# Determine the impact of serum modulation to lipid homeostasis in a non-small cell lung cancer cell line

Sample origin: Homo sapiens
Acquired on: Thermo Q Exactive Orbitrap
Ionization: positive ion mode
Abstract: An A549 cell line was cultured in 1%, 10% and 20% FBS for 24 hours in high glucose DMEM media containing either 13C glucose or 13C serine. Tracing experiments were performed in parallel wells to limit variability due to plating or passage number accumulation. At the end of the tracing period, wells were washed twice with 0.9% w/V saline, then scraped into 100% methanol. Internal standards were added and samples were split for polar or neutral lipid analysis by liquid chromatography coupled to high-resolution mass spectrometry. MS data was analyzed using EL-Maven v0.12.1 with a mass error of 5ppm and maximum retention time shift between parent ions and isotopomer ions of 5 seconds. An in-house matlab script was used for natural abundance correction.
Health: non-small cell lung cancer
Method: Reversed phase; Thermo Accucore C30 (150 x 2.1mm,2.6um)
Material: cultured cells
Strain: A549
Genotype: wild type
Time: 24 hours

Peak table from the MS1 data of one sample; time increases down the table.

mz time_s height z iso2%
737.548 1047 1.1e6 1 -
843.619 1047 4.3e5 1 66
544.456 1047 2.9e5 - -
417.728 1047 2.3e5 - -
630.330 1047 1.7e5 - -
415.127 1047 1.6e5 - -
880.580 1047 1.4e5 - -
350.325 1047 1.2e5 - -
719.054 1047 1.2e5 - -
731.619 1048 8.5e5 - -
734.538 1048 8.2e5 - -
574.253 1048 7.9e5 - -
864.618 1048 3.0e5 - -
617.465 1048 2.5e5 - -
590.227 1048 2.4e5 - -
748.506 1048 2.3e5 1 -
822.587 1048 2.3e5 - -
468.388 1048 1.9e5 - -
552.272 1048 1.6e5 - -
645.271 1048 1.6e5 - -
775.251 1048 1.3e5 - -
888.441 1048 1.2e5 - -
854.564 1048 7.4e5 1 -
568.533 1048 7.3e5 1 -
744.491 1048 3.5e5 - -
494.475 1048 1.9e5 - -
751.515 1048 1.7e5 - -
846.629 1048 1.6e5 - -
676.525 1049 3.1e5 - -
768.571 1049 2.8e5 - -
786.539 1049 2.5e5 - -
501.381 1049 1.6e5 - -
777.231 1049 1.5e5 - -
762.528 1049 1.3e5 - -
594.159 1049 1.2e5 - -
565.528 1050 1.1e6 1 -
832.238 1050 1.7e5 - -
791.576 1051 9.6e5 1 27
773.517 1051 8.1e5 - -
823.593 1051 6.7e5 - -
493.471 1051 5.0e5 - -
779.538 1051 3.4e5 - -
794.587 1051 3.0e5 - -
271.311 1051 2.9e5 - -
507.525 1051 2.6e5 1 -
885.617 1051 2.4e5 - -
775.523 1051 2.4e5 - -
771.590 1051 2.1e5 - -
758.638 1051 1.9e5 - -
849.608 1051 1.7e5 - -
1275.091 1051 1.7e5 - -
338.216 1051 1.7e5 - -
250.085 1051 1.3e5 - -
816.505 1051 1.3e5 - -
498.362 1052 3.4e5 - -
559.424 1052 2.4e5 - -
757.042 1052 2.2e5 - -
587.272 1052 2.1e5 - -
1278.099 1052 2.1e5 - -
596.166 1052 1.8e5 - -
1300.082 1052 1.7e5 1 -
594.484 1052 1.5e5 - -
1297.072 1052 1.5e5 1 -
781.602 1052 1.2e5 - -
524.529 1052 3.5e5 - -
825.531 1052 2.3e5 - -
761.055 1052 1.3e5 - -
757.635 1053 8.4e5 - -
542.540 1053 5.4e5 - -
760.626 1053 3.8e5 - -
822.521 1053 2.9e5 - -
661.525 1053 2.1e5 - -
1126.831 1053 2.0e5 - -
581.502 1053 1.2e5 - -
820.582 1053 6.8e5 - -
774.521 1053 4.0e5 - -
759.641 1053 3.7e5 - -
811.286 1053 3.2e5 1 -
777.530 1053 2.5e5 - -
776.527 1053 2.1e5 - -
746.049 1053 2.0e5 - -
758.284 1053 1.7e5 - -
267.171 1053 1.7e5 - -
1128.834 1053 1.5e5 1 -
1123.317 1053 1.5e5 - -
779.571 1054 4.1e5 - -
749.060 1054 2.5e5 1 -
745.046 1054 2.5e5 - -
747.053 1054 2.1e5 - -
776.588 1054 1.9e5 - -
826.534 1054 1.3e5 - -
773.549 1054 9.7e5 1 102
777.564 1054 8.3e5 - -
824.596 1054 3.7e5 - -
525.272 1054 2.4e5 - -
756.039 1054 2.1e5 - -
789.511 1054 2.1e5 - -
266.159 1054 2.0e5 - -
777.230 1054 1.6e5 - -
242.365 1054 1.1e5 - -
245.245 1054 1.1e5 - -
771.543 1055 7.8e5 1 -
886.620 1055 2.5e5 - -
1140.843 1055 2.2e5 - -
1142.349 1055 2.1e5 - -
1151.841 1055 2.0e5 - -
454.336 1055 1.6e5 - -
884.614 1056 4.3e5 - -
887.624 1056 3.4e5 1 67
1150.334 1056 3.2e5 - -
1136.827 1056 2.4e5 - -
1148.830 1056 2.0e5 2 -
484.347 1056 1.6e5 - -
522.596 1056 5.0e5 1 -
772.062 1056 3.2e5 1 -
821.525 1056 2.7e5 - -
1163.341 1056 2.6e5 - -
672.487 1056 2.3e5 - -
324.201 1056 2.2e5 - -
888.440 1056 1.5e5 - -
752.557 1057 7.8e5 - -
777.630 1057 6.4e5 - -
779.637 1057 3.4e5 - -
823.532 1057 3.2e5 - -
710.511 1057 2.8e5 - -
681.551 1057 2.7e5 - -
1165.348 1057 2.2e5 1 -
1168.359 1057 2.1e5 - -
1138.838 1057 2.1e5 - -
372.099 1057 1.7e5 - -
1160.831 1057 1.6e5 - -
1141.345 1057 1.3e5 - -
678.541 1057 6.6e5 - -
815.585 1057 4.9e5 1 77
1149.833 1057 2.1e5 - -
1155.355 1057 1.9e5 - -
1175.346 1057 1.9e5 1 -
769.049 1057 1.7e5 - -
415.126 1057 1.4e5 - -
758.055 1058 3.2e5 - -
1164.346 1058 2.2e5 2 -
841.600 1058 1.7e5 - -
652.528 1058 1.2e5 - -
521.503 1058 1.1e5 - -
775.282 1058 3.6e5 - -
800.536 1058 3.1e5 - -
1150.838 1058 2.5e5 - -
700.571 1058 2.1e5 - -
816.533 1058 1.9e5 - -
1194.814 1058 1.7e5 - -
388.392 1058 1.2e5 - -
772.513 1059 2.4e5 - -
664.489 1059 2.0e5 - -
1174.340 1059 1.9e5 - -
797.526 1059 1.5e5 - -
795.552 1060 7.3e5 1 -
796.260 1060 4.3e5 - -
770.055 1060 3.3e5 - -
785.069 1060 2.4e5 1 -
829.552 1060 1.9e5 - -
1177.351 1060 1.4e5 - -
820.522 1060 4.6e5 - -
796.069 1060 2.9e5 - -
703.213 1060 2.0e5 - -
850.550 1060 1.8e5 - -
1184.832 1060 1.8e5 - -
1166.856 1060 1.7e5 - -
1180.864 1060 1.4e5 - -
729.535 1061 1.1e6 - -
730.539 1061 8.6e5 - -
777.610 1061 5.1e5 - -
675.506 1061 2.4e5 - -
847.540 1061 2.1e5 - -
1154.352 1061 1.8e5 - -
760.063 1061 1.7e5 - -
1161.333 1061 1.5e5 - -
752.520 1061 4.7e5 1 -
775.603 1061 4.3e5 1 -
773.597 1061 3.7e5 1 -
818.425 1061 2.8e5 - -
783.062 1061 2.4e5 - -
679.545 1061 2.3e5 - -
1173.333 1061 1.9e5 - -
281.050 1061 1.5e5 - -
892.538 1061 1.5e5 - -
1174.843 1061 1.5e5 - -
744.491 1062 7.7e5 1 20
747.502 1062 4.5e5 - -
846.598 1062 2.1e5 1 -
784.067 1062 2.0e5 - -
850.611 1062 1.1e5 - -
770.507 1062 8.7e5 1 -
697.529 1062 6.1e5 1 -
702.543 1062 6.1e5 - -
581.491 1062 3.8e5 1 -
857.584 1062 2.9e5 - -
779.617 1062 2.6e5 - -
826.642 1062 2.4e5 - -
547.398 1062 2.3e5 - -
772.593 1062 1.9e5 - -
